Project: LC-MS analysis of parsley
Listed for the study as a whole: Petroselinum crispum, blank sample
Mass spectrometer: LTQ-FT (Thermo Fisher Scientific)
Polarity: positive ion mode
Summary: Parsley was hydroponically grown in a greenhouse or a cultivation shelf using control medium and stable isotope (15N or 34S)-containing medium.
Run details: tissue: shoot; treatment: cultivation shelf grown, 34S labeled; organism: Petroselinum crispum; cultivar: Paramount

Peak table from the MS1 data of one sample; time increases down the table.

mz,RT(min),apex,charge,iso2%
423.1153,15.16,2.3e4,-,-
213.0591,15.16,2.1e4,-,-
453.0529,15.16,2.0e4,-,-
599.1461,15.21,5.4e4,2,-
253.1279,15.21,4.0e4,-,-
747.0898,15.21,3.9e4,-,-
748.6415,15.21,3.2e4,-,-
740.2230,15.21,2.3e4,-,-
631.1107,15.21,2.1e4,-,-
631.1892,15.21,2.1e4,-,-
439.0840,15.26,1.9e5,1,-
589.0684,15.26,9.9e4,-,-
825.2070,15.26,3.7e4,-,-
428.1359,15.26,3.5e4,-,-
580.2161,15.26,3.4e4,-,-
457.0491,15.26,3.3e4,-,-
461.2239,15.26,2.9e4,-,-
270.1544,15.26,2.0e4,-,-
325.1125,15.34,1.2e5,-,-
436.1218,15.34,1.0e5,2,-
483.1102,15.34,4.0e4,-,-
418.1994,15.39,1.2e5,-,-
365.1065,15.39,2.1e4,-,-
226.1282,15.43,1.8e5,-,-
662.1335,15.43,6.5e4,-,-
633.1810,15.43,5.8e4,-,-
636.2296,15.43,4.8e4,-,-
340.6098,15.43,4.7e4,2,-
425.0887,15.43,3.9e4,-,-
607.1843,15.43,3.9e4,-,-
702.2604,15.43,3.4e4,-,-
434.2215,15.43,3.3e4,-,-
915.2202,15.43,3.1e4,-,-
588.0594,15.43,2.9e4,-,-
515.1779,15.43,2.5e4,-,-
454.0393,15.43,2.5e4,-,-
324.0890,15.43,2.2e4,-,-
518.8365,15.43,2.1e4,-,-
615.7930,15.43,2.1e4,-,-
967.4131,15.49,3.6e4,-,-
210.1049,15.49,2.8e4,-,-
145.0493,15.49,2.6e4,-,-
647.1800,15.49,2.0e4,-,-
436.1691,15.53,7.3e4,2,-
533.7235,15.53,4.7e4,-,-
372.1576,15.53,4.2e4,-,-
443.1577,15.53,2.3e4,-,-
428.1803,15.57,4.3e4,-,-
649.2546,15.57,3.3e4,-,-
340.1086,15.61,1.9e5,-,-
562.0733,15.61,3.9e4,-,-
750.2040,15.61,3.9e4,-,-
423.2033,15.61,3.3e4,-,-
563.8299,15.61,3.1e4,-,-
249.0553,15.61,2.8e4,-,-
419.2010,15.61,2.7e4,-,-
324.1340,15.61,2.5e4,-,-
289.0679,15.61,2.2e4,-,-
455.1519,15.68,1.6e5,1,-
441.1541,15.68,8.0e4,-,-
532.2209,15.68,5.9e4,-,-
547.7014,15.68,4.7e4,-,-
332.1221,15.68,4.3e4,-,-
549.7059,15.68,4.1e4,2,-
547.2041,15.68,3.5e4,-,-
644.2634,15.68,3.3e4,-,-
615.2112,15.68,3.1e4,-,-
461.1596,15.68,2.5e4,-,-
511.1658,15.77,9.3e4,2,-
291.0836,15.77,8.6e4,-,-
533.2230,15.77,7.0e4,-,-
470.1078,15.77,4.2e4,-,-
248.0610,15.77,3.9e4,-,-
471.1156,15.77,3.6e4,-,-
575.1765,15.84,5.3e4,-,-
439.1779,15.84,4.4e4,-,-
163.0599,15.84,3.2e4,-,-
783.2782,15.84,2.1e4,-,-
231.0836,15.91,2.9e4,-,-
605.1357,15.97,1.5e5,1,12
496.1843,15.97,3.1e4,-,-
604.1276,16.03,5.6e4,-,-
367.0815,16.08,3.5e4,-,-
709.1995,16.08,3.0e4,-,-
407.1191,16.13,4.7e4,-,-
530.0547,16.21,5.3e4,-,-
739.1568,16.28,8.4e4,1,-
501.1023,16.34,9.1e4,1,-
397.0418,16.34,9.0e4,-,-
531.0631,16.50,8.6e4,1,11
321.9609,16.62,2.8e4,-,-
964.8256,16.62,2.4e4,-,-
326.1804,16.62,2.0e4,-,-
293.0078,16.70,4.3e4,-,-
322.9692,16.70,4.2e4,-,-
571.1253,17.44,3.0e4,-,-
524.1928,17.96,2.1e4,-,-
562.0727,18.02,2.2e4,-,-
962.2392,18.07,2.2e4,-,-
747.0895,18.07,2.0e4,-,-
571.1281,18.12,3.4e4,-,-
385.1332,18.12,3.0e4,-,-
182.0809,18.15,2.8e4,-,-
522.2172,18.20,2.1e5,1,-
390.1751,18.20,4.0e4,1,-
721.2189,18.26,4.4e4,-,-
549.2380,18.26,2.2e4,-,-
177.0391,18.36,3.9e4,-,-
700.2843,18.36,3.1e4,-,-
698.3057,18.40,7.7e4,1,-
703.2608,18.51,2.9e4,-,-
363.1253,18.56,3.0e4,-,-
386.2012,18.67,4.4e4,1,-
1059.3702,18.81,3.0e4,-,-
324.2067,18.85,5.5e4,-,-
470.2221,19.09,9.8e4,1,-
417.1954,19.44,1.1e5,-,-
371.1543,19.44,6.7e4,-,-
614.3502,19.44,4.4e4,-,-
325.1124,19.44,4.4e4,-,-
145.0493,19.44,2.4e4,-,-
254.1592,19.44,2.1e4,-,-
183.0861,19.49,8.0e4,-,-
163.0599,19.49,4.7e4,-,-
204.0865,19.49,3.7e4,-,-
964.8300,19.49,2.6e4,-,-
614.7402,19.56,2.1e4,-,-
967.4113,19.62,2.2e4,-,-
543.1307,19.68,2.4e4,-,-
337.0888,20.07,4.1e4,-,-
677.2254,20.07,3.5e4,-,-
451.0477,20.17,5.9e4,-,-
621.1858,20.27,1.7e5,-,-
652.1991,20.27,1.1e5,-,-
339.0914,20.27,7.1e4,-,-
519.2121,20.27,6.1e4,-,-
843.0987,20.27,4.8e4,-,-
967.4099,20.27,4.5e4,-,-
959.6830,20.27,4.1e4,-,-
750.1993,20.34,4.7e4,-,-
517.7180,20.34,4.6e4,-,-
562.9515,20.34,4.4e4,-,-
612.6483,20.34,4.3e4,-,-
562.0727,20.34,4.3e4,-,-
614.7372,20.34,4.0e4,-,-
561.1962,20.34,3.4e4,-,-
748.6423,20.34,2.8e4,-,-
610.5682,20.34,2.4e4,-,-
314.1443,20.39,7.3e4,-,-
335.0735,20.39,5.7e4,-,-
962.2406,20.39,3.2e4,-,-
646.0650,20.39,3.1e4,-,-
571.1259,20.46,1.2e5,-,-
550.1968,20.46,8.5e4,-,-
778.1060,20.46,3.8e4,-,-
675.2045,20.46,2.4e4,-,-
455.0472,20.52,3.2e4,-,-
472.2378,20.57,1.4e5,1,-
340.1961,20.57,2.8e4,-,-
447.2065,20.60,4.5e4,-,-
477.2158,20.60,4.4e4,-,-
256.1387,20.60,4.4e4,-,-
370.2068,20.60,3.9e4,-,-
239.1121,20.60,3.9e4,-,-
596.2762,20.60,3.7e4,-,-
911.2587,20.60,2.2e4,-,-
277.0680,20.66,5.7e4,-,-
601.2291,20.66,2.0e4,-,-
617.1518,20.86,1.1e5,-,-
479.1467,20.86,8.3e4,2,-
308.0806,20.86,3.8e4,-,-
649.7165,20.86,2.6e4,-,-
1059.3726,20.94,3.1e4,1,-
584.1934,21.00,3.9e4,-,-
663.1884,21.08,2.3e4,-,-
721.2344,21.12,3.5e4,-,-
402.1598,21.23,1.1e5,-,-
423.0897,21.23,7.9e4,-,-
763.2253,21.23,4.9e4,-,-
587.1950,21.23,3.8e4,-,-
742.2977,21.28,8.6e4,-,-
599.2430,21.28,5.3e4,-,-
700.2833,21.28,4.6e4,-,-
593.2292,21.28,4.6e4,-,-
510.6787,21.28,4.1e4,-,-
425.3091,21.28,2.2e4,-,-
443.6520,21.34,1.3e5,-,-
614.7323,21.34,7.6e4,-,-
471.1119,21.34,7.6e4,-,-
964.8306,21.34,5.9e4,-,-
517.7168,21.34,5.8e4,-,-
338.1443,21.34,5.6e4,-,-
532.2269,21.34,5.4e4,2,-
541.2195,21.34,5.1e4,-,-
1124.1114,21.34,4.4e4,-,-
750.2073,21.34,4.3e4,-,-
516.9720,21.34,4.0e4,-,-
562.0748,21.34,3.9e4,-,-
518.4633,21.34,3.5e4,-,-
340.1952,21.34,3.4e4,-,-
145.0493,21.34,3.3e4,-,-
662.1297,21.34,3.1e4,-,-
457.1508,21.34,2.2e4,-,-
307.0785,21.38,1.9e5,-,-
738.6607,21.38,1.1e5,3,-
833.3857,21.38,8.8e4,2,-
286.1491,21.38,6.9e4,-,-
547.2060,21.38,6.6e4,-,-
434.2219,21.38,6.3e4,-,-
204.0864,21.38,5.9e4,-,-
741.8182,21.38,5.8e4,-,-
675.7529,21.38,4.1e4,-,-
673.2156,21.38,3.2e4,-,-
291.1048,21.38,3.2e4,-,-
502.1881,21.38,3.1e4,-,-
446.1538,21.38,2.8e4,-,-
340.1086,21.43,2.0e5,2,-
637.2694,21.43,1.6e5,2,-
455.1520,21.43,1.2e5,-,-
649.2504,21.43,1.1e5,-,-
231.0837,21.43,6.6e4,-,-
163.0598,21.43,5.2e4,-,-
443.1595,21.43,4.0e4,-,-
428.1812,21.43,3.3e4,-,-
959.6696,21.43,2.8e4,-,-
739.6672,21.43,2.3e4,-,-
441.1542,21.48,1.7e5,-,-
644.2643,21.48,1.3e5,2,-
678.2016,21.48,1.3e5,1,-
439.1778,21.48,1.3e5,-,-
295.1019,21.48,7.8e4,-,-
808.0277,21.48,7.7e4,3,-
756.2982,21.48,4.5e4,-,-
625.2906,21.48,4.5e4,-,-
877.7384,21.48,4.0e4,-,-
809.0401,21.48,3.1e4,-,-
560.3210,21.48,2.9e4,-,-
269.1226,21.48,2.7e4,-,-
424.0678,21.48,2.5e4,-,-
650.2656,21.48,2.5e4,-,-
546.6997,21.48,2.1e4,-,-
436.1695,21.53,1.6e5,2,-
741.3166,21.53,7.4e4,-,-
549.7061,21.53,7.4e4,2,-
651.7471,21.53,6.9e4,2,-
808.6946,21.53,5.3e4,-,-
360.1493,21.53,5.1e4,-,-
254.1594,21.53,5.1e4,-,-
700.2894,21.53,3.9e4,-,-
1120.6195,21.53,3.7e4,-,-
509.6739,21.53,3.4e4,-,-
717.7738,21.53,2.7e4,1,-
248.0613,21.53,2.2e4,-,-
614.2237,21.57,1.0e5,1,-
332.1223,21.57,7.2e4,-,-
461.1603,21.57,3.7e4,-,-
747.0832,21.57,3.5e4,-,-
272.1099,21.57,2.8e4,-,-
259.0809,21.57,2.8e4,-,-
566.2635,21.57,2.4e4,-,-
613.7150,21.62,7.1e4,-,-
381.0895,21.62,4.8e4,-,-
573.1959,21.62,4.3e4,-,-
442.1573,21.62,3.9e4,-,-
341.1437,21.62,3.5e4,-,-
571.2214,21.62,3.4e4,-,-
440.1820,21.62,2.1e4,-,-
510.1762,21.68,9.5e4,-,-
613.7247,21.68,4.6e4,-,-
606.2380,21.68,4.4e4,-,-
406.1299,21.68,4.2e4,-,-
409.1083,21.68,2.3e4,-,-
363.1256,21.72,5.7e4,-,-
602.1507,21.72,5.3e4,1,-
604.1241,21.72,2.5e4,-,-
576.2004,21.72,2.0e4,-,-
720.2385,21.83,8.3e4,1,16
183.0861,22.04,3.7e4,-,-
704.2637,22.08,2.4e4,-,-
1059.3732,22.28,2.9e4,1,-
566.1471,22.37,4.0e4,-,-
650.2216,22.51,2.1e4,-,-
703.2607,22.63,7.8e4,-,-
386.2013,22.79,7.6e4,1,-
513.0890,22.99,2.2e4,-,-
390.1390,23.16,5.9e4,-,-
388.1807,23.22,1.1e5,-,-
409.1102,23.22,8.6e4,-,-
728.3174,23.22,5.8e4,-,-
749.2445,23.22,5.3e4,-,-
623.2739,23.28,4.6e4,-,-
593.2627,23.34,2.8e4,-,-
505.2480,23.39,2.1e5,1,-
253.1278,23.39,1.1e5,-,-
291.0836,23.39,8.5e4,-,-
631.2205,23.39,6.4e4,1,-
270.1543,23.39,5.4e4,-,-
610.2908,23.39,4.9e4,1,-
615.2462,23.39,3.2e4,-,-
385.1696,23.39,3.0e4,-,-
527.2293,23.39,3.0e4,-,-
543.2035,23.39,2.7e4,-,-
275.1095,23.39,2.5e4,-,-
298.1859,23.44,2.2e4,-,-
464.1758,23.49,5.1e4,-,-
340.1960,23.54,2.6e4,-,-
382.2062,23.61,8.7e4,1,-
289.0678,23.61,3.2e4,-,-
474.2166,23.61,2.9e4,-,-
629.2026,23.61,2.1e4,-,-
502.2485,23.78,1.9e5,1,-
623.2747,23.78,9.0e4,1,-
749.2467,23.78,3.1e4,-,-
728.3198,23.78,2.9e4,1,-
409.1100,23.83,1.6e5,1,9
758.3269,23.83,1.4e5,1,-
779.2562,23.83,1.1e5,1,-
325.1125,23.83,7.1e4,-,-
579.2482,23.83,4.6e4,1,-
371.1543,23.83,4.6e4,-,-
763.2826,23.83,3.9e4,-,-
416.2117,23.83,3.6e4,-,-
393.1363,23.83,3.2e4,-,-
552.2277,23.94,2.0e5,1,-
614.3457,23.94,2.6e4,-,-
241.1543,23.94,2.5e4,-,-
420.1857,24.01,1.2e5,-,-
182.0809,24.01,6.7e4,-,-
277.0676,24.01,2.9e4,-,-
522.2173,24.09,6.1e4,-,-
432.1863,24.09,2.6e4,-,-
383.1444,24.24,2.2e4,-,-
418.1336,24.46,2.5e4,-,-
472.2377,24.52,1.2e5,1,-
268.1036,24.52,1.0e5,-,-
382.2062,24.52,4.1e4,-,-
704.2207,24.52,2.1e4,-,-
309.1665,24.65,7.2e4,-,-
540.1227,24.82,4.5e4,1,-
485.0961,24.82,3.6e4,1,-
253.1280,24.90,3.5e4,-,-
629.1997,24.90,2.8e4,-,-
503.1978,24.95,6.7e4,-,-
610.2889,24.95,2.9e4,-,-
608.2783,24.95,2.8e4,-,-
877.8059,24.99,1.2e5,-,-
515.2811,24.99,1.1e5,-,-
1074.3301,24.99,1.1e5,1,-
1038.4455,24.99,1.0e5,-,-
705.2361,24.99,9.7e4,-,-
1047.8732,24.99,9.0e4,2,-
1045.3776,24.99,8.2e4,-,-
870.3238,24.99,8.0e4,2,-
506.2228,24.99,7.5e4,-,-
385.1702,24.99,5.8e4,-,-
700.7576,24.99,4.6e4,-,-
593.2657,24.99,4.1e4,-,-
843.1006,24.99,3.5e4,-,-
562.9526,24.99,3.3e4,-,-
467.2238,24.99,3.1e4,-,-
779.2606,24.99,3.0e4,-,-
614.7402,24.99,2.5e4,-,-
395.0628,24.99,2.5e4,-,-
959.6761,24.99,2.5e4,-,-
518.4624,24.99,2.0e4,-,-
675.7541,24.99,2.0e4,-,-
549.2385,25.02,2.1e5,1,-
681.2810,25.02,2.0e5,1,-
341.1439,25.02,1.9e5,-,-
734.1911,25.02,1.7e5,1,-
538.1721,25.02,1.4e5,2,-
737.2704,25.02,1.4e5,-,-
813.3218,25.02,1.3e5,-,-
259.0811,25.02,1.1e5,-,-
427.1446,25.02,1.0e5,-,-
363.1257,25.02,9.3e4,-,-
707.7377,25.02,8.6e4,-,-
882.2542,25.02,8.1e4,1,-
726.3372,25.02,5.5e4,-,-
394.0554,25.02,5.3e4,-,-
530.1860,25.02,5.2e4,-,-
368.1032,25.02,4.7e4,-,-
614.3261,25.02,4.6e4,-,-
417.1958,25.02,4.5e4,-,-
1059.3780,25.02,3.5e4,-,-
693.7618,25.02,3.4e4,-,-
964.8241,25.02,3.3e4,-,-
1124.1169,25.02,2.9e4,-,-
441.0688,25.02,2.8e4,-,-
1120.6004,25.02,2.7e4,-,-
967.4235,25.02,2.6e4,-,-
677.0284,25.02,2.2e4,-,-
402.1987,25.02,2.1e4,-,-
663.1954,25.08,1.2e5,1,-
654.2794,25.13,4.4e4,-,-
284.0986,25.13,4.3e4,-,-
675.2062,25.17,3.0e4,-,-
756.3105,25.17,2.9e4,-,-
297.1175,25.38,4.4e4,-,-
335.0735,25.38,4.2e4,1,-
